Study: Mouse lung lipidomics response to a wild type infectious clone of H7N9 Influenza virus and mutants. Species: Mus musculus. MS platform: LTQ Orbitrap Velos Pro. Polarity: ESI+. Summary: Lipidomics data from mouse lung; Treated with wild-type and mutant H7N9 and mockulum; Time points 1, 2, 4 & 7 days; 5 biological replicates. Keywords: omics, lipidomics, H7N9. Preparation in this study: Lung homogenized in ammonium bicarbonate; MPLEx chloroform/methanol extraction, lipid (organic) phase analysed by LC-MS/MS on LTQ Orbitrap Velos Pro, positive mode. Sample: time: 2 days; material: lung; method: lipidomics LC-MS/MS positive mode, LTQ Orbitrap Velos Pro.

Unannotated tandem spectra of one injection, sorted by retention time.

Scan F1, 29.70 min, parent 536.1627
299.060:100 281.050:72 415.035:57 149.044:44 359.027:15 344.975:13 221.083:11 167.054:10 503.105:10 223.062:9 341.016:8 239.094:5 326.965:3 297.082:2 147.065:2 225.041:2 100.112:2 355.068:2 476.871:1

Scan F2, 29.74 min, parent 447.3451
431.108:100 289.057:99 141.054:86 307.119:46 429.314:24 391.119:18 99.129:16 430.287:8 402.304:7 148.990:6 343.107:6 357.109:3 387.326:3 384.284:3 341.128:3 167.025:3 194.999:2 389.368:2 335.137:2 289.936:2 366.184:2 278.095:2 431.842:2 348.361:2 417.177:2 226.183:2 321.313:2 370.249:1 386.678:1 411.371:1 351.424:1 342.354:1 359.382:1 147.191:1 189.128:1 336.112:1

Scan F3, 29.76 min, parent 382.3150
103.004:100 175.068:51 364.213:36 337.275:21 365.227:10 336.359:7 346.249:5 324.262:4 322.244:4 347.298:3 319.328:3 338.243:3 276.121:2 353.435:2 141.032:2 224.218:2 266.260:2 248.157:2 295.244:2 340.193:2 323.343:2 251.241:2 161.091:2 334.149:1 194.216:1 310.235:1 226.107:1 339.225:1 307.170:1 292.238:1 294.266:1 182.099:1 222.052:1 325.174:1 282.247:1 196.093:1

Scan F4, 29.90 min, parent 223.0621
207.000:100 205.154:58 177.019:53 165.161:15 209.026:10 187.134:7 139.108:6 163.129:5 107.145:5 195.196:4 181.172:4 149.035:4 194.121:3 167.169:3 161.141:2 133.133:2 123.123:2 206.164:1 137.114:1 85.025:1 204.107:1 112.051:1

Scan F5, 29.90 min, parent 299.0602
109.101:100 280.265:81 95.085:67 281.188:65 111.044:60 199.072:60 262.194:39

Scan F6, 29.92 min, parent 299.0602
281.145:100 239.264:36 282.145:28 257.226:24 199.099:21 263.155:18 254.212:18 253.149:18 243.151:12 283.110:11 271.260:11 225.171:7 156.972:7 181.066:7 184.926:6 212.064:5 123.162:5 211.080:5 203.255:5 241.023:4 246.090:4 208.115:4 264.239:4 217.203:4 240.170:4 224.219:4 169.142:4 207.124:3 209.078:3 176.114:3 267.194:3 223.208:3 229.098:3 213.838:3 187.212:3 259.117:2

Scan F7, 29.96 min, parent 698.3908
680.622:100 600.628:57 653.435:46 635.712:28 557.507:24 681.476:21 638.506:20 513.493:18 574.585:17 654.539:14 369.346:13 385.339:12 563.966:9 397.455:8 613.311:8 639.521:8 221.041:8 617.729:8 443.140:8 488.701:8 517.282:7 533.497:7 319.159:7 649.647:7 526.368:6 583.567:6 615.280:6 665.212:6 548.440:6 465.247:6 662.329:6 558.474:6 386.291:6 184.078:6 347.334:6 431.509:5

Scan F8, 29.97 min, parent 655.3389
655.339:100 449.173:92 448.171:91 117.009:85 392.109:57 354.189:56 355.192:48 393.111:45 245.092:44 246.096:34 384.200:33 353.186:33 447.167:31 391.104:30 385.202:26 189.030:24 241.061:19 324.179:18 147.019:18 418.160:17 402.211:16 118.013:16 242.065:15 419.163:14 211.051:14 323.176:14 325.182:13 362.099:13 403.213:13 247.097:13 383.197:12 190.033:11 361.095:11 417.157:10 259.012:10 363.101:9

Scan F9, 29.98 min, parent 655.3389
449.164:100 448.171:85 447.153:35 393.101:18 392.102:16 391.072:13 354.271:6 599.343:6 355.277:5 418.250:4 384.153:4 625.422:3 638.404:3 419.201:3 383.168:3 637.502:3 353.162:3 371.091:3 385.300:3 402.181:3 403.240:2 401.233:2 470.416:2 325.223:2 323.130:2 324.225:2 417.206:2 370.119:2 450.279:2 361.171:1 597.197:1 595.333:1 598.334:1

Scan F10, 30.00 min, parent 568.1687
523.257:100 505.399:78 550.514:31 463.178:16 549.870:15 519.152:14 239.089:13 427.400:11 524.150:10 481.208:9 551.400:8 508.380:7 341.275:6 394.312:5 532.287:5 510.189:5 487.410:5 483.266:5 504.737:5 433.315:4 451.408:4 464.155:4 507.528:4 466.820:4 371.146:4 162.126:4 548.689:4 337.090:4 311.250:3 450.346:3 421.517:3 267.170:3 383.293:3 301.021:3 538.443:3 391.366:2

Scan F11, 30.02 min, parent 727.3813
669.402:100 654.385:45 629.686:41 709.604:15 653.352:11 668.765:10 667.557:9 607.829:6 670.241:4 710.564:4 640.676:3 664.493:3 497.288:3 542.612:3 655.176:3 365.417:2 691.715:2 642.369:2 573.579:2 631.239:2 708.735:2 683.585:2 554.540:2 634.906:2 671.284:2 487.422:2 387.363:2 720.071:2 603.477:2 586.717:1 643.046:1 311.349:1 415.305:1 663.430:1 334.104:1 602.461:1

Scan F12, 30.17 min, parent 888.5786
703.614:100 801.626:50 870.683:35 856.597:15 485.297:14 361.341:13 509.212:12 852.672:9 871.564:8 829.550:8 510.301:8 826.752:8 604.205:7 830.643:7 385.320:6 843.691:6 838.461:6 590.958:6 828.689:6 790.719:6 291.232:6 628.520:6 487.251:5 778.643:5 807.666:5 869.927:5 486.217:5 184.037:5 768.567:5 804.124:5 598.537:4 622.380:4 702.731:4 806.589:4 685.740:4 538.463:4

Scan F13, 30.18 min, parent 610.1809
285.008:100 355.068:66 221.083:52 149.044:44 299.060:43 281.050:30 239.094:26 400.983:25 418.993:16 344.975:14 266.998:11 167.054:9 415.036:6 268.977:6 225.041:6 326.964:4 339.035:4 184.071:3 283.262:3 147.065:3 359.025:2 100.112:2 425.320:2 367.180:2 123.080:1 172.136:1 300.346:1 465.277:1 371.921:1 171.936:1 302.990:1 356.125:1 356.158:1 101.870:1

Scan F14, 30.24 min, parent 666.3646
621.308:100 509.183:42 565.246:13 335.175:10 279.113:9 453.121:9 271.205:7 433.152:6 223.051:4 215.142:3 243.173:1 213.163:1

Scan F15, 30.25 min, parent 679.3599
661.651:100 606.370:79 621.372:48 660.894:46 618.801:38 662.460:34 494.415:28 605.315:28 581.529:21 522.456:19 492.982:18 393.328:17 495.144:17 619.768:16 593.928:16 207.144:15 434.266:13 439.513:13 633.596:13 563.586:12 567.138:12 614.763:11 418.368:11 447.471:11 338.300:11 243.197:11 237.260:11 652.339:10 536.451:10 463.315:10 359.211:9 615.679:8 435.275:8 594.979:8 395.179:8 347.428:7

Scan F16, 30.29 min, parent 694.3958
621.387:100 676.570:82 551.544:37 509.485:29 677.719:23 631.819:20 675.538:18 613.625:17 649.502:15 633.369:12 659.508:11 184.052:10 634.543:9 631.050:9 636.538:7 410.952:7 409.348:7 617.628:7 570.564:7 619.134:6 666.642:6 622.390:6 657.542:6 550.616:6 521.313:6 571.185:5 635.498:5 437.393:5 548.691:5 558.473:5 641.499:5 561.612:5 620.407:5 594.647:5 496.392:5 606.331:4

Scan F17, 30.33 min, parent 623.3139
623.314:100 434.156:51 433.152:29 435.158:19 244.996:9 147.116:9 378.093:7 377.090:6 148.119:5 321.028:3 295.108:3 296.112:3 189.163:3 322.031:3 239.046:3 246.000:2 379.096:2 566.248:2 240.049:2 190.166:2 223.050:2 279.113:2 280.117:2 510.188:1 133.101:1 224.055:1 352.175:1 567.255:1 454.125:1 351.170:1 247.000:1 215.142:1 216.145:1 161.132:1 511.188:1 509.175:1

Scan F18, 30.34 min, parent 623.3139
434.192:100 433.211:68 435.182:25 566.301:22 510.255:16 377.149:12 567.303:12 378.156:11 352.226:8 454.174:7 511.246:6 509.235:6 296.129:6 351.203:5 321.071:5 279.135:5 280.119:5 295.130:4 239.046:4 245.027:4

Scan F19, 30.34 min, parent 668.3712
623.313:100 511.188:26 510.185:16 622.309:11 567.250:9 454.123:5 336.178:5 566.247:4 279.114:4 280.117:3 455.127:3 337.182:3 509.181:3 435.156:3 272.207:3 434.155:3 335.176:2 271.206:2 223.050:1 224.053:1 433.151:1 368.938:1

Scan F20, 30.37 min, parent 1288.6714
1270.794:100 977.136:41 1226.938:36 767.552:30 1057.567:27 1220.890:26 1225.734:25 1064.806:23 1000.383:23 730.948:22 642.432:19 1259.546:16 857.016:15 855.221:14 1228.690:12 1244.876:10 786.692:8 436.350:5

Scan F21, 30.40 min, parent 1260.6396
950.531:100 641.136:17 1050.609:10 1223.951:10 519.513:7 391.852:6 778.480:6 1242.659:5

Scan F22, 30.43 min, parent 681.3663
622.379:100 621.383:48 663.533:22 639.221:14 623.425:12 500.663:12 673.184:10 636.544:9 518.747:9 496.520:8 635.585:8 594.378:8 341.289:8 645.118:7 599.651:6 624.361:6 664.572:6 617.474:5 522.265:5 662.661:5 625.338:5 340.397:5 495.683:4 184.133:4 618.817:4 595.517:4 325.246:4 353.320:4 607.282:4 397.341:4 499.194:3 654.683:3 384.131:3 541.564:3 374.401:3 575.490:3

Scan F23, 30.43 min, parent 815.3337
184.072:100 195.035:88 116.968:31 685.227:5 185.076:5 630.551:4 207.995:3 341.304:2 125.000:2 134.979:2 99.017:1 169.922:1 800.538:1 541.410:1

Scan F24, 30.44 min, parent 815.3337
195.007:100 630.623:66 629.597:42 183.991:20 796.639:10 797.690:10 674.543:8 628.789:7 634.434:6 771.467:5 675.498:4 673.596:4 716.753:3 643.525:3 755.566:2 207.901:2 779.619:2 778.549:2 756.732:1 770.406:1 635.530:1 461.318:1 184.939:1 715.700:1 627.487:1 754.463:1

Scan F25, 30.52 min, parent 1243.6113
622.462:100 621.378:95 623.388:42 1228.707:22 1037.796:16 1123.893:9 1113.995:8 435.306:8 1084.741:7 1127.663:6 453.141:5 690.517:5 1003.399:4 1058.798:4 509.365:3 511.448:3 1225.998:2

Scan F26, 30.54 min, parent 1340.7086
720.386:100 719.333:83 1134.343:10 1095.486:7 887.397:6 1282.787:6 1143.706:5 605.594:5 703.312:5 1152.328:3 644.502:3 660.305:2 851.409:2

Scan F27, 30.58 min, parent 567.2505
567.251:100 511.189:45 455.127:26 378.094:19 223.051:18 272.208:18 280.117:17 273.211:16 271.204:16 224.054:15 215.142:15 279.114:14 379.096:14 454.124:14 281.120:13 216.145:13 510.188:8 225.056:8 377.090:7 160.083:7 217.149:6 159.080:6 337.180:6 336.180:5 399.066:5 525.164:4 398.060:4 244.177:4 509.158:3 242.064:3 245.179:3 322.034:3 298.127:2 148.121:2 240.048:2 453.112:2

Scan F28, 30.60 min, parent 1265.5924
644.328:100 645.314:61 643.315:56 646.251:1

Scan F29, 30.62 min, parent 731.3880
183.970:100 633.593:71 713.663:62 481.353:47 686.410:19 712.578:16 546.556:15 714.478:12 590.622:12 699.483:10 675.396:10 671.482:9 646.429:9 364.266:8 575.354:8 185.048:8 435.271:8 392.338:7 695.514:7 615.637:6 543.455:6 672.557:6 696.556:6 573.539:5 368.335:5 512.557:5 644.467:5 447.550:5 642.989:5 635.294:5 311.150:5 445.325:5 643.599:5 701.382:4 491.486:4 367.299:4

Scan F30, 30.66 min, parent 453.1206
453.121:100 223.051:89 397.059:54 241.062:27 279.114:13 297.124:6 159.080:4 175.015:4 143.085:2 205.041:2 239.046:1 231.077:1 141.069:1 211.051:1 267.114:1

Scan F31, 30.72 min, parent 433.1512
377.073:100 320.989:29 279.070:21 244.936:11 215.076:7 222.985:7 377.702:5 335.158:3 322.988:2 159.060:2 227.010:2 187.129:1 147.054:1 271.239:1

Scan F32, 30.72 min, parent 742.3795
655.311:100 599.250:94 184.072:55 543.188:32 684.234:17 369.181:9 644.523:9 433.150:8 683.214:7 397.038:6 283.108:6 336.140:6 669.750:6 150.009:5 240.140:5 518.970:5 292.338:5 645.202:5 584.555:4 124.008:4

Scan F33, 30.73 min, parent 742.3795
697.399:100 724.677:11 601.568:11 655.337:9 684.422:9 683.470:9 644.659:9 685.413:7 698.367:5 707.591:4 599.572:4 686.368:3 184.083:3 682.420:3 524.354:3 557.473:3 660.483:2 643.418:2 639.927:2 725.538:2 626.516:2 641.396:2 537.200:2 699.420:1 559.575:1 363.226:1 679.574:1 552.464:1

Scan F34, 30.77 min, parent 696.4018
621.337:100 511.422:66 623.356:31 678.575:26 679.552:18 633.544:15 622.279:14 638.398:13 651.352:13 654.201:11 598.422:10 609.376:10 553.559:8 661.642:8 637.423:8 636.416:7 555.439:7 305.117:6 639.220:6 635.317:6 536.040:5 582.507:5 572.651:5 640.338:5 392.140:4 664.877:4 381.326:4 652.408:4 418.438:4 374.245:4 397.465:4 227.048:3 506.408:3 172.023:3 615.611:3 422.356:3

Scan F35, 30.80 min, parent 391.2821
279.068:100 148.964:100 113.054:35 260.965:24 166.969:22 373.303:5 331.261:2 233.060:2 279.811:2 374.209:2 328.199:1 247.166:1 141.158:1

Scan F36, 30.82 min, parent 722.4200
100.112:100 101.115:31 184.072:12 623.312:4 185.075:2 102.118:2 622.313:2 511.189:1

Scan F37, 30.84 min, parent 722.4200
623.346:100 622.349:34 621.318:19 704.594:13 705.489:8 359.211:8 659.611:7 579.593:6 624.613:5 184.043:5 703.787:3 663.484:3 537.583:3 607.606:3 598.704:3 677.606:2 680.383:2 713.189:2 678.577:2 581.647:2 469.368:2 676.683:2 565.229:2 665.866:2 414.413:1 665.121:1 505.347:1 580.999:1 184.895:1 566.292:1 186.024:1 664.509:1 329.227:1 539.668:1 534.331:1 662.594:1

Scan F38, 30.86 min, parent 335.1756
279.051:100 243.108:42 271.139:41 222.978:21 277.123:10 213.105:9 215.111:8 317.277:7 281.057:7 205.056:4 305.094:3 231.169:3 269.259:3 279.903:2 193.098:2 249.121:2 253.236:1 197.162:1 275.202:1 283.193:1 255.239:1 159.010:1 233.108:1 299.216:1 243.925:1

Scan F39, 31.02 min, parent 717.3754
619.645:100 699.673:47 700.646:24 576.665:20 617.619:16 532.386:16 657.695:15 654.443:9 658.612:9 184.101:8 433.288:7 659.404:6 630.506:6 421.276:6 434.145:6 439.160:5 573.703:5 449.235:5 679.474:5 497.415:5 611.245:5 670.360:4 610.380:4 255.203:4 571.938:4 503.434:4 640.306:4 682.963:3 435.759:3 621.685:3 394.659:3 565.310:3 674.524:3 587.355:3 603.625:3 545.554:3

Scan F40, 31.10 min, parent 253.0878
235.176:100 195.028:66 210.975:63 193.138:21 217.254:20 197.217:11 207.188:8 179.142:8 169.066:7 236.169:6 151.183:6 209.156:6 175.072:6 177.200:5 137.088:4 121.105:3 225.236:3 143.122:3 164.910:2 99.119:2 123.132:2 135.131:2 127.118:2 211.780:2 191.046:2 167.180:2 97.040:2 155.057:1 133.103:1 117.114:1 171.200:1 183.180:1 141.091:1
